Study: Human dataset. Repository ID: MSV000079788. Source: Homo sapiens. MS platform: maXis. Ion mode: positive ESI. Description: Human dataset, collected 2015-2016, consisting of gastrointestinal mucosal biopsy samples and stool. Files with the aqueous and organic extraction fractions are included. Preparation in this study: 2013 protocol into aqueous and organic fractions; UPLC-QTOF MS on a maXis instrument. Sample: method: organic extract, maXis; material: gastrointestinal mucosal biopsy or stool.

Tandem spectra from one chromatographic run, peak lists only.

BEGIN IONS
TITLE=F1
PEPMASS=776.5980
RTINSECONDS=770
103.041 9
105.071 9
117.072 12
121.107 13
135.121 10
145.106 9
184.082 51
227.173 9
307.316 12
338.301 10
354.297 11
355.310 9
385.292 100
386.296 10
387.309 17
392.310 24
395.328 9
466.362 11
END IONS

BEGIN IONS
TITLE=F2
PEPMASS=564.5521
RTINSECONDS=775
109.104 2
250.261 13
251.263 4
252.277 6
253.276 2
262.261 100
263.264 20
264.276 51
265.278 7
280.272 15
281.274 6
282.289 10
283.290 3
284.302 3
290.290 4
546.540 4
547.543 4
END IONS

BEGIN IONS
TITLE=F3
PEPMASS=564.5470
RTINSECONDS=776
50.924 4
107.088 5
163.989 3
219.223 3
236.244 6
250.256 6
251.254 3
252.275 8
262.258 59
263.262 18
264.203 3
264.274 100
265.278 17
280.269 10
282.285 14
283.288 10
292.301 3
546.541 9
END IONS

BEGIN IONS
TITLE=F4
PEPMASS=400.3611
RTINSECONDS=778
101.075 11
117.961 8
146.102 8
148.948 7
172.135 8
173.133 9
190.170 8
195.084 8
197.065 9
205.962 9
215.186 8
225.086 8
232.098 10
305.199 7
312.191 7
357.209 8
385.351 7
400.360 100
END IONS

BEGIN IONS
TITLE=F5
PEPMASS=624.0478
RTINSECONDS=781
331.961 2
351.968 2
393.979 4
413.985 3
415.981 2
455.996 4
476.002 4
477.998 6
540.017 12
541.018 2
558.028 5
622.043 100
624.047 2
END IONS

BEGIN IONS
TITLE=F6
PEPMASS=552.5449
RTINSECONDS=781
109.103 5
238.254 4
250.260 7
251.260 4
252.271 8
264.273 100
265.275 18
266.287 19
267.294 5
278.290 100
279.292 22
282.282 13
283.287 4
296.300 23
297.306 6
504.517 5
516.523 5
534.533 4
END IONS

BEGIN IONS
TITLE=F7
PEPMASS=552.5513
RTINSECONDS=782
121.104 3
250.259 10
252.276 11
264.276 100
265.280 27
266.288 9
268.270 3
278.293 51
279.297 9
282.288 21
283.294 3
296.304 10
297.311 3
534.537 5
535.541 2
END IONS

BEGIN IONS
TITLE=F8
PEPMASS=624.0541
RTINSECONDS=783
331.964 2
393.982 4
413.990 3
415.984 2
456.002 3
476.008 4
478.003 6
540.023 12
541.023 3
558.034 6
622.049 100
624.053 3
END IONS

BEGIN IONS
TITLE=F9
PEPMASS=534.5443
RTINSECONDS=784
93.094 13
169.850 12
252.283 21
253.282 13
262.262 14
264.278 100
265.280 22
266.293 19
278.294 42
279.296 25
280.281 12
282.289 27
296.308 13
311.112 14
389.224 18
449.325 12
501.333 14
531.395 27
END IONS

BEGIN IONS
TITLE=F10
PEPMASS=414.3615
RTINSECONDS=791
123.113 6
126.075 6
187.003 6
189.003 9
191.090 7
211.093 7
244.171 6
245.082 6
259.180 7
266.151 8
298.266 5
302.130 10
321.781 6
327.209 6
339.095 6
399.323 6
399.446 6
414.359 100
END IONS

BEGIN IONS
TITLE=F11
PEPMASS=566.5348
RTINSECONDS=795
236.230 7
247.235 2
252.263 16
253.267 3
256.258 2
264.262 100
265.266 26
280.291 5
282.272 23
283.274 6
284.285 2
292.292 25
293.295 5
310.301 5
530.525 3
548.523 6
549.534 2
END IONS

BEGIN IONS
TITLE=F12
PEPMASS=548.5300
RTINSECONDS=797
123.114 10
156.073 9
195.131 7
236.238 7
252.262 19
264.263 100
265.270 17
266.266 7
280.304 10
282.276 23
283.277 13
285.241 6
292.293 20
293.295 8
295.118 6
545.378 8
545.833 7
546.367 7
END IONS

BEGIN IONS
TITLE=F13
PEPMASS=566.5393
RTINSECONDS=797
224.232 3
236.232 15
237.235 3
252.264 15
253.267 4
254.247 2
264.264 100
265.266 21
266.271 4
280.295 4
282.273 20
283.277 5
284.289 5
292.294 27
293.295 7
310.304 3
530.517 2
548.525 5
END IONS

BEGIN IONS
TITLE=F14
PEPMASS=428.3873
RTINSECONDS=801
116.987 13
172.994 9
178.996 13
193.084 11
195.064 9
209.115 9
210.085 10
215.102 13
232.164 13
239.149 11
241.077 12
264.273 10
265.227 10
283.124 13
337.990 9
362.241 10
412.245 13
428.386 100
END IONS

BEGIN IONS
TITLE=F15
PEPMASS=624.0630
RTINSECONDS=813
331.970 3
393.989 3
413.997 3
456.006 4
476.016 3
478.012 4
540.030 17
541.035 3
558.041 6
622.059 100
624.068 3
END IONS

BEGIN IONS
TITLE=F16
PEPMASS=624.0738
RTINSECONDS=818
331.974 2
353.976 3
373.984 2
393.995 3
395.996 2
416.001 3
456.019 5
476.022 6
478.021 6
540.040 16
541.041 3
558.051 6
622.069 100
END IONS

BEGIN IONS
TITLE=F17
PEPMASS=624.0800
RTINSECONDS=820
289.969 2
331.977 4
333.982 2
351.982 2
353.979 3
394.003 4
415.998 3
456.018 3
458.017 3
476.028 5
478.023 8
540.044 20
558.063 5
622.074 100
624.073 3
END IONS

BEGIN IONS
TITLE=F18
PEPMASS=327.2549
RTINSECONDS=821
97.111 9
115.971 10
118.968 10
129.059 10
165.133 11
187.238 15
215.901 9
227.197 11
228.905 9
238.901 18
240.280 9
253.924 9
284.319 9
301.149 9
311.212 11
325.196 12
325.247 11
327.251 100
END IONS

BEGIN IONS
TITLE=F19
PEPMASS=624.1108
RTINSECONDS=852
231.988 2
269.971 3
271.010 2
274.963 3
290.962 2
331.992 3
352.986 3
354.000 3
394.017 5
414.029 3
456.045 3
458.039 3
476.053 5
478.050 4
540.073 29
558.079 3
622.105 100
624.111 6
END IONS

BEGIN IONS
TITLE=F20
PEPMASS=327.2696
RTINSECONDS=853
124.113 18
128.075 14
133.116 15
165.095 13
184.228 13
192.900 19
215.916 30
228.892 15
230.898 20
243.938 13
245.906 14
256.304 15
263.917 18
284.208 12
285.205 12
325.209 14
325.257 30
327.271 100
END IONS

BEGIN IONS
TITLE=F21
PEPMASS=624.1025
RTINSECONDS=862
236.266 3
270.037 3
274.969 3
289.977 3
331.993 4
354.000 3
374.007 5
392.021 3
394.016 4
396.016 3
476.056 4
478.047 12
540.073 12
541.085 5
558.091 3
621.434 3
622.109 100
624.111 4
END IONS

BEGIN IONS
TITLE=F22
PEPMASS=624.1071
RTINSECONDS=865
170.975 3
185.971 3
208.992 3
246.949 3
292.019 3
311.973 3
331.992 6
354.003 3
394.020 10
416.022 4
456.043 4
472.838 3
478.045 4
479.048 3
540.073 13
541.065 4
622.104 100
622.206 3
END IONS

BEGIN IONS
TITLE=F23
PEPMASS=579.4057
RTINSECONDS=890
111.052 10
140.924 10
184.127 9
241.096 19
243.085 9
246.126 11
255.085 10
269.034 10
321.141 10
327.265 15
343.254 11
373.266 11
399.163 17
443.221 14
539.252 11
576.468 22
577.366 10
579.407 100
END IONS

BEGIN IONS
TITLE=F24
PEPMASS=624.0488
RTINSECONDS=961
247.943 7
269.942 5
270.011 5
270.985 5
311.945 4
393.997 6
415.017 5
455.995 10
457.997 8
476.002 7
478.000 5
538.025 5
540.016 19
541.016 13
542.025 6
558.033 11
621.878 6
622.042 100
END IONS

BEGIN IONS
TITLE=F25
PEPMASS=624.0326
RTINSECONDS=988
331.952 2
393.969 3
413.976 3
415.972 3
455.987 2
475.991 3
477.989 6
540.005 13
558.016 4
622.028 100
624.031 3
END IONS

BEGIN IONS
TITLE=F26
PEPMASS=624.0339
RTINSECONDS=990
393.969 3
413.976 2
415.971 2
455.986 2
475.993 3
477.988 5
540.004 12
558.016 4
622.029 100
624.032 2
END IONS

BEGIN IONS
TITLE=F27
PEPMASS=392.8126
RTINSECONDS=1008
100.967 100
120.977 75
120.999 63
163.118 59
164.959 70
172.989 61
243.932 63
274.826 78
289.991 64
307.131 83
309.143 60
310.000 65
311.168 92
318.995 74
329.178 74
330.188 91
355.952 100
END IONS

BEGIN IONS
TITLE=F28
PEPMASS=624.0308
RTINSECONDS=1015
393.968 3
455.986 2
475.991 3
477.988 4
540.004 11
558.014 4
622.028 100
624.032 2
END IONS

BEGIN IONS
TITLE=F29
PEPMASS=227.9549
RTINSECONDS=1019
97.951 13
97.967 37
97.988 16
100.931 47
101.934 18
105.934 19
113.962 25
117.934 58
118.941 37
124.969 14
128.937 51
128.950 20
135.944 14
141.958 17
143.938 14
144.920 25
145.929 100
163.940 52
END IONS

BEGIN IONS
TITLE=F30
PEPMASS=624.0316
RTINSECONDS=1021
393.969 4
413.976 2
455.984 3
475.992 3
477.987 5
540.004 12
558.015 4
622.029 100
624.030 3
END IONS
